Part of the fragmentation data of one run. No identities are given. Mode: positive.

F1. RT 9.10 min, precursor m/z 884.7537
Ion m/z  height [%]
123.940  8
135.109  7
139.110  6
162.905  6
172.140  13
175.131  6
180.137  6
199.162  6
212.130  6
227.200  100
228.203  19
259.003  7
271.219  7
273.184  9
277.138  7
283.265  6
287.150  7
321.274  6
359.268  7
365.140  5
369.276  6
369.769  7
371.215  6
401.217  7
417.934  9
451.272  7
495.291  8
502.279  7
640.437  7
668.890  8
726.427  9
749.586  6
782.824  6
836.043  9
839.030  7
881.688  13

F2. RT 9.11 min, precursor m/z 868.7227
Ion m/z  height [%]
97.065  57
107.965  27
115.114  42
116.077  28
117.092  25
133.085  34
145.965  32
173.154  33
174.155  25
227.023  28
227.198  100
233.178  28
242.991  24
244.164  30
247.168  35
299.241  28
301.222  29
347.289  57
357.790  27
395.803  32
415.324  27
415.819  29
435.270  25
445.315  25
483.538  30
514.274  27
559.934  25
660.463  24
661.486  32
713.395  27
717.671  25
719.803  25
850.871  30
864.569  47
865.579  32
866.589  34

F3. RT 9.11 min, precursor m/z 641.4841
Ion m/z  height [%]
115.110  5
117.088  2
159.141  2
173.152  6
174.156  2
214.157  4
231.194  4
233.176  2
243.175  3
272.196  7
283.263  3
301.219  4
301.726  2
330.240  2
369.261  3
429.276  2
485.354  2
621.414  2
629.456  6
629.954  7
630.456  6
630.958  3
637.967  89
638.469  100
638.970  54
639.470  25
639.536  1
639.972  7

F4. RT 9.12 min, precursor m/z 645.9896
Ion m/z  height [%]
115.110  44
117.088  85
118.101  39
124.080  43
133.087  43
146.099  50
173.156  59
231.052  39
264.244  52
309.200  48
337.107  63
355.226  43
481.704  39
546.844  39
590.733  44
614.387  46
637.440  68
638.982  41
639.756  54
640.994  56
641.487  100
641.949  61
642.449  91
642.483  43
642.550  41
642.965  39
643.420  41
643.478  57
644.139  56
644.473  46

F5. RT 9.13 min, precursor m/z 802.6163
Ion m/z  height [%]
117.093  16
155.143  9
169.127  8
202.124  9
214.158  11
227.200  100
228.204  49
229.208  30
255.234  8
261.707  9
269.721  12
269.875  8
270.721  8
272.232  8
282.686  9
284.699  8
289.228  8
321.268  8
365.134  9
368.271  9
417.206  8
456.086  10
521.785  9
550.480  8
556.069  8
599.725  9
601.393  63
602.398  18
604.399  13
702.392  8
738.577  9
798.614  99
798.763  8
799.620  64
800.632  21
800.894  8

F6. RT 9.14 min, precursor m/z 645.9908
Ion m/z  height [%]
115.114  45
117.090  38
121.101  30
123.116  32
173.152  84
181.155  38
233.184  31
253.222  28
267.226  49
281.237  28
293.225  27
296.715  27
309.710  62
335.108  35
356.358  30
405.248  34
417.877  27
427.301  44
437.845  32
453.276  27
455.793  27
481.272  28
493.849  32
622.931  37
626.955  30
634.452  27
637.144  30
637.826  34
638.796  27
641.494  31
641.938  25
642.446  100
642.825  32
643.261  30
643.613  27
644.470  32

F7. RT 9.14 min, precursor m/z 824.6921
Ion m/z  height [%]
117.066  15
173.158  15
211.251  16
217.125  15
227.202  100
228.207  24
250.206  16
254.153  21
267.002  18
269.872  16
283.727  15
313.973  16
323.295  14
365.127  18
381.105  18
427.240  18
443.245  18
465.304  18
516.576  20
545.445  16
572.499  18
638.932  19
640.395  21
640.471  22
663.819  15
667.739  17
689.104  18
755.536  17
820.541  57
821.540  30
821.683  10
822.532  14
822.999  17

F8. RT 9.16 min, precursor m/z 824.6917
Ion m/z  height [%]
115.074  13
117.090  19
157.121  19
213.182  12
217.178  12
227.201  100
228.201  19
244.230  12
250.905  12
257.967  12
280.245  14
282.152  13
310.218  12
336.730  17
345.904  14
428.873  12
439.907  12
442.296  13
557.843  12
559.365  12
560.396  14
617.787  14
641.410  14
678.965  16
692.146  18
779.594  17
791.784  17
820.552  44
821.555  41
821.730  13
822.093  14
822.549  9
823.052  9

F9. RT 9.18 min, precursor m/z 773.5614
Ion m/z  height [%]
117.090  60
173.154  54
184.891  100
227.215  63
243.178  57
250.203  57
269.719  60
296.257  60
366.138  51
405.870  54
447.235  63
475.277  57
487.855  74
563.365  66
689.920  63
693.323  60
769.585  77
770.602  71
771.546  54

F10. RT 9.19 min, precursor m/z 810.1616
Ion m/z  height [%]
100.084  15
115.076  12
115.112  29
117.089  22
133.085  12
173.154  34
174.155  15
175.131  21
193.148  16
214.165  12
215.123  13
217.175  14
227.201  100
255.233  12
265.102  11
269.872  14
283.263  65
284.267  20
289.240  14
313.205  14
331.259  14
365.137  18
485.342  13
639.898  12
643.741  12
655.818  13
665.496  14
676.466  11
790.604  12
801.611  12
804.805  12
807.565  14
808.017  15
808.652  44

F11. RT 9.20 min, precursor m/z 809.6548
Ion m/z  height [%]
102.070  24
115.108  25
117.090  68
157.094  23
157.121  24
165.169  25
173.151  96
174.157  40
185.134  25
199.166  24
227.199  77
231.196  38
233.911  25
283.262  100
284.266  23
308.250  26
387.270  40
473.350  25
503.354  36
505.366  31
561.392  25
596.474  25
640.954  35
642.788  24
659.473  27
803.557  23
806.640  69
807.260  25
807.559  45
807.604  32

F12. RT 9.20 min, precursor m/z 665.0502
Ion m/z  height [%]
115.111  83
173.153  100
177.153  45
197.080  40
215.164  40
255.168  72
255.229  47
255.270  43
260.817  40
266.009  47
269.725  40
278.178  43
283.264  70
295.224  49
307.113  51
311.263  47
326.873  43
330.246  57
397.252  60
443.342  43
471.375  43
504.332  49
537.871  51
563.379  40
619.815  60
633.927  40
656.004  53
656.505  40
658.471  47
659.999  45
661.200  45
662.462  45
662.510  40

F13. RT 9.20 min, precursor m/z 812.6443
Ion m/z  height [%]
115.109  22
117.092  15
157.158  6
173.153  21
175.134  5
175.956  6
227.203  8
233.176  9
241.207  5
249.160  5
255.225  6
261.148  7
269.722  5
283.261  14
284.269  6
310.211  6
311.224  6
347.264  5
515.443  6
734.439  6
757.484  5
757.550  9
758.544  7
795.531  8
802.116  7
807.559  6
808.644  8
809.165  5
809.449  5
809.496  8
809.611  67
810.117  100
810.623  57
811.112  22

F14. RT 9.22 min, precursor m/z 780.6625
Ion m/z  height [%]
115.113  17
123.087  13
133.089  13
145.121  13
173.147  13
201.120  15
226.957  13
227.202  100
228.207  46
234.172  13
255.236  11
277.880  18
292.698  13
316.154  15
337.111  11
351.306  13
359.258  19
362.317  13
365.135  13
387.956  17
411.989  16
437.862  18
441.343  16
445.123  13
447.273  13
480.719  15
514.364  13
516.386  13
585.430  13
721.998  13
767.194  14
776.523  22
777.515  18
777.531  13
778.048  13
778.521  17

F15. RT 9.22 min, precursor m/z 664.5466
Ion m/z  height [%]
101.095  36
115.077  29
115.111  48
117.092  37
173.152  72
227.203  29
232.205  31
270.725  32
272.186  35
283.259  48
309.278  40
321.910  32
327.758  35
365.137  37
407.293  32
451.813  31
563.372  32
563.421  29
655.996  100
656.184  29
656.486  89
658.984  49
659.478  43
661.494  44
662.069  32
662.507  48
662.863  35

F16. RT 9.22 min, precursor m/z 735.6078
Ion m/z  height [%]
95.092  4
107.970  5
109.099  5
117.096  6
132.984  6
137.108  7
154.832  5
160.133  6
187.136  6
227.200  100
228.201  21
239.231  5
252.193  7
253.216  5
265.170  6
270.218  8
278.703  5
291.213  5
293.297  5
297.287  5
307.716  6
308.728  5
315.253  5
337.104  5
347.290  6
353.187  5
359.280  5
362.891  8
403.306  3
437.338  6
454.297  5
459.251  5
550.910  5
652.786  5
697.370  5
733.542  6

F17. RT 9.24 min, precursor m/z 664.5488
Ion m/z  height [%]
115.111  96
117.093  43
173.154  67
175.131  28
227.202  23
231.196  45
233.173  34
269.718  22
289.236  21
298.738  29
309.270  16
328.260  19
330.239  22
365.294  17
369.258  21
445.315  20
622.429  16
655.996  85
656.499  100
657.001  34
657.505  18
658.481  32
658.973  22
659.475  25
659.815  15
660.976  31

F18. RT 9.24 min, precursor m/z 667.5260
Ion m/z  height [%]
115.112  9
117.093  7
173.153  18
175.131  4
227.204  9
231.193  5
269.720  4
289.239  4
298.738  7
311.217  3
356.778  5
369.267  3
371.239  5
387.271  3
405.320  4
480.018  3
655.996  16
656.500  9
656.995  6
658.475  5
658.977  3
664.511  100
665.012  85
665.516  55
666.015  16

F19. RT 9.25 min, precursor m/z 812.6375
Ion m/z  height [%]
99.080  5
115.076  5
115.112  22
117.092  13
119.101  5
133.092  5
173.154  23
174.153  6
175.134  8
175.160  5
214.156  4
227.200  22
228.207  6
231.195  9
233.173  9
241.219  7
256.237  5
272.196  5
298.739  4
325.319  5
365.152  6
371.242  9
429.284  5
543.392  4
801.095  5
801.604  5
802.110  6
804.546  4
808.604  5
809.497  5
809.618  97
810.117  100
810.534  5
810.618  64
811.123  15

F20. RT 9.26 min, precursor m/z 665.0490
Ion m/z  height [%]
115.074  8
115.111  35
117.091  32
118.092  8
173.154  90
174.158  15
175.134  22
214.153  9
227.200  32
228.205  15
231.195  26
233.177  20
269.720  16
270.219  8
272.199  16
289.242  13
301.219  11
327.763  9
356.778  11
386.300  8
429.283  16
543.392  8
656.000  100
656.499  46
657.000  33
657.502  18
658.471  24
658.978  20
662.879  9
663.493  14

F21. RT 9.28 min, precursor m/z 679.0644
Ion m/z  height [%]
117.091  18
124.078  13
129.986  11
143.082  11
173.153  47
177.160  13
227.199  18
233.176  21
249.047  11
255.231  45
256.232  24
269.245  10
283.269  37
284.275  11
337.103  36
348.239  12
365.133  100
366.137  40
367.131  18
463.367  11
495.264  13
525.357  13
551.321  11
595.730  12
667.451  12
667.518  12
670.007  12
670.495  12
674.977  11
675.474  20
675.529  10
675.984  24
676.503  15
676.959  14
677.012  10
677.445  34

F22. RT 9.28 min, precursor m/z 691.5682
Ion m/z  height [%]
107.966  23
133.083  21
208.916  17
216.920  17
227.199  100
228.201  31
229.203  19
232.177  21
245.222  18
273.174  19
298.749  19
330.231  19
347.212  18
415.811  17
435.809  17
439.328  17
480.880  17
483.357  20
487.314  17
495.330  20
505.372  17
671.492  15
675.964  19
687.489  15
688.473  14
688.561  15
689.507  16
689.556  18

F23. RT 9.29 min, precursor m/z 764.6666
Ion m/z  height [%]
117.092  15
131.067  9
145.123  11
162.016  10
184.899  10
186.128  12
217.052  10
227.199  100
228.202  13
231.197  9
233.173  8
253.222  10
255.236  20
264.206  8
266.992  8
283.263  100
284.265  26
285.267  10
321.285  8
322.285  9
328.694  11
337.102  8
343.904  10
368.256  10
368.875  8
387.309  9
500.316  9
507.569  10
510.750  9
521.054  10
583.867  9
703.969  9
727.558  9
730.527  9
746.571  9
762.614  20

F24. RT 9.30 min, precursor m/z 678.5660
Ion m/z  height [%]
115.110  34
118.097  16
133.087  15
173.153  13
223.107  15
227.201  17
228.218  13
231.191  17
255.230  47
256.236  24
269.868  14
283.205  15
283.264  69
285.814  15
294.950  13
337.102  76
365.077  14
365.138  100
366.135  22
367.135  16
396.769  17
445.240  14
515.835  14
656.011  13
666.974  18
670.009  14
671.525  16
674.920  16
674.977  42
675.471  50
675.978  23
676.387  17

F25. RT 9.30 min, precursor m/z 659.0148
Ion m/z  height [%]
115.112  6
117.091  11
173.154  16
175.132  4
212.176  6
214.154  9
227.201  100
228.202  3
231.195  10
232.196  3
233.172  4
243.174  3
249.201  4
251.176  3
269.718  12
270.221  7
272.196  4
272.704  4
289.240  7
298.742  6
301.218  4
309.222  3
327.756  8
328.261  3
330.239  4
330.743  4
347.280  4
356.785  8
357.283  5
367.265  3
385.796  3
405.331  5
655.993  35
656.499  24
656.997  16
657.498  6

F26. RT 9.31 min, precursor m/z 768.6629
Ion m/z  height [%]
109.103  10
110.104  9
198.078  10
224.091  9
227.200  100
228.207  29
229.203  10
233.184  12
241.213  14
255.233  43
256.235  16
269.238  11
283.260  64
284.261  18
285.269  11
303.233  11
321.282  15
338.107  10
354.275  13
360.858  9
365.136  21
368.393  10
389.327  10
392.216  9
443.768  10
448.307  11
468.995  10
487.322  13
537.889  12
559.440  11
657.901  10
669.504  12
725.500  11
764.634  18
765.628  25
766.629  15

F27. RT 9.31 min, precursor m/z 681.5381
Ion m/z  height [%]
115.113  13
117.090  10
121.104  9
146.106  10
173.154  16
209.123  12
227.199  34
249.085  10
255.247  13
261.209  11
269.245  9
283.263  43
284.263  9
285.824  11
321.279  11
337.101  32
357.286  9
365.135  58
366.137  21
378.196  9
457.051  10
511.464  10
614.431  9
670.019  10
670.503  12
677.958  14
678.453  10
678.525  99
678.580  41
679.024  100
679.528  61
680.030  15

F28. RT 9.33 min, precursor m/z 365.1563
Ion m/z  height [%]
107.966  38
151.094  31
167.927  35
192.949  35
243.096  100

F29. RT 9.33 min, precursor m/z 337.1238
Ion m/z  height [%]
171.975  81
319.290  100

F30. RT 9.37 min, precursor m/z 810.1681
Ion m/z  height [%]
115.111  81
117.091  50
118.096  16
173.153  100
175.133  43
227.196  17
231.195  36
241.215  31
289.234  17
298.736  15
337.106  27
347.286  17
349.259  27
427.295  25
440.308  17
642.400  15
698.473  17
738.507  17
795.514  19
801.111  27
801.607  25
807.491  20

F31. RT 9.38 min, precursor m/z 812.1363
Ion m/z  height [%]
115.110  8
117.090  5
157.121  3
173.152  14
175.134  3
212.173  3
227.201  16
231.190  4
232.201  3
241.214  6
337.106  2
365.135  7
424.325  4
429.282  3
443.300  2
465.349  3
487.317  2
598.456  3
714.564  2
801.093  3
801.602  3
802.108  3
808.565  2
809.341  2
809.614  83
809.790  2
810.117  100
810.618  57

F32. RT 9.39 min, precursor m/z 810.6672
Ion m/z  height [%]
99.082  13
101.096  14
115.109  57
116.114  21
117.091  48
173.152  100
175.133  24
227.200  76
231.197  24
233.175  23
241.215  86
242.216  24
243.221  12
291.212  15
358.268  12
365.133  22
445.315  12
561.417  12
679.986  13
709.450  12
719.467  23
786.299  13
802.103  19
808.369  13
809.098  16

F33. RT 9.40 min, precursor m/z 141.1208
Ion m/z  height [%]
99.946  27
112.085  100
113.092  25
116.970  16

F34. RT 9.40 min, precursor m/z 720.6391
Ion m/z  height [%]
99.048  11
107.966  11
115.079  13
117.090  14
137.127  11
151.988  11
157.113  12
166.110  13
177.092  22
214.165  15
227.200  98
228.203  20
233.177  13
234.178  11
255.155  11
255.233  18
260.082  12
269.716  20
270.215  11
281.688  11
283.261  100
284.265  30
295.261  11
303.885  11
329.257  12
330.250  13
381.956  14
424.831  14
460.658  12
524.337  14
539.740  11
551.886  11
627.396  11
713.518  11
717.001  11
718.593  14

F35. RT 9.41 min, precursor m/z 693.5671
Ion m/z  height [%]
115.111  30
117.090  17
118.091  16
147.043  19
169.122  16
173.152  21
190.900  16
227.200  100
228.204  34
233.173  16
235.150  19
249.107  16
249.198  16
255.232  23
269.248  19
286.830  17
299.222  23
309.273  25
330.232  19
337.108  17
369.230  18
386.770  16
521.214  32
524.815  16
535.826  16
685.516  16
686.451  20
687.486  23
690.548  69
691.479  16
691.554  56
691.963  16

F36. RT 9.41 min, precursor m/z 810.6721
Ion m/z  height [%]
97.101  20
115.111  43
117.091  23
159.139  24
173.124  20
173.153  100
175.133  34
227.201  52
228.201  24
231.195  52
233.179  36
241.221  34
283.268  25
299.764  21
311.216  22
313.205  21
327.765  26
341.266  19
369.263  23
385.813  20
483.381  19
561.394  31
619.449  24
658.529  20
723.505  20
801.098  23
808.580  26

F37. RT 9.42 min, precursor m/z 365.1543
Ion m/z  height [%]
92.055  67
125.132  73
129.989  90
135.101  70
139.892  77
151.096  83
158.964  100
179.092  90
243.096  43
244.101  90
282.806  63
323.173  67
349.274  70
363.165  90
363.214  70

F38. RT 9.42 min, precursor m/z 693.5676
Ion m/z  height [%]
109.101  16
115.111  36
117.091  36
118.097  20
122.103  17
173.153  25
175.131  23
176.135  31
185.139  20
191.184  16
227.200  100
233.176  21
253.216  37
269.708  18
273.220  15
299.215  23
308.251  16
309.275  22
322.252  17
387.270  15
443.860  17
526.722  16
530.412  18
563.873  17
565.366  15
598.942  17
685.011  46
685.517  56
686.031  26
686.524  18
687.516  26
690.548  77
690.989  18
691.506  33
691.557  83

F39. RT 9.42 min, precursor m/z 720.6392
Ion m/z  height [%]
95.085  9
107.966  7
196.126  7
211.965  7
216.920  6
220.929  7
227.199  100
228.203  18
233.184  7
247.937  8
255.232  12
277.101  7
283.262  85
284.266  21
291.705  8
293.211  8
311.922  7
319.741  7
321.255  10
329.267  8
333.839  7
339.721  7
342.905  7
359.280  6
362.260  8
374.208  7
409.775  6
411.814  7
437.304  6
455.322  6
458.339  9
531.704  7
582.441  8
636.481  6
671.519  8
704.565  7

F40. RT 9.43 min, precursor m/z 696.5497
Ion m/z  height [%]
115.112  10
145.130  6
173.152  23
175.140  6
212.228  6
231.190  5
233.174  11
243.180  5
270.234  7
272.199  6
289.240  10
311.222  6
337.113  6
349.252  6
354.855  5
356.775  6
357.301  5
369.260  6
485.341  7
487.322  5
612.692  6
654.508  5
685.013  9
685.512  15
686.035  8
686.516  7
687.511  5
687.985  6
693.530  100
694.032  91
694.535  43
694.968  5
695.034  21

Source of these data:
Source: Homo sapiens
Instrument: maXis
Preparation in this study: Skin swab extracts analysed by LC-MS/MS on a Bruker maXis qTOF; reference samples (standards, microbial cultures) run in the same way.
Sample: material: skin swab
Title: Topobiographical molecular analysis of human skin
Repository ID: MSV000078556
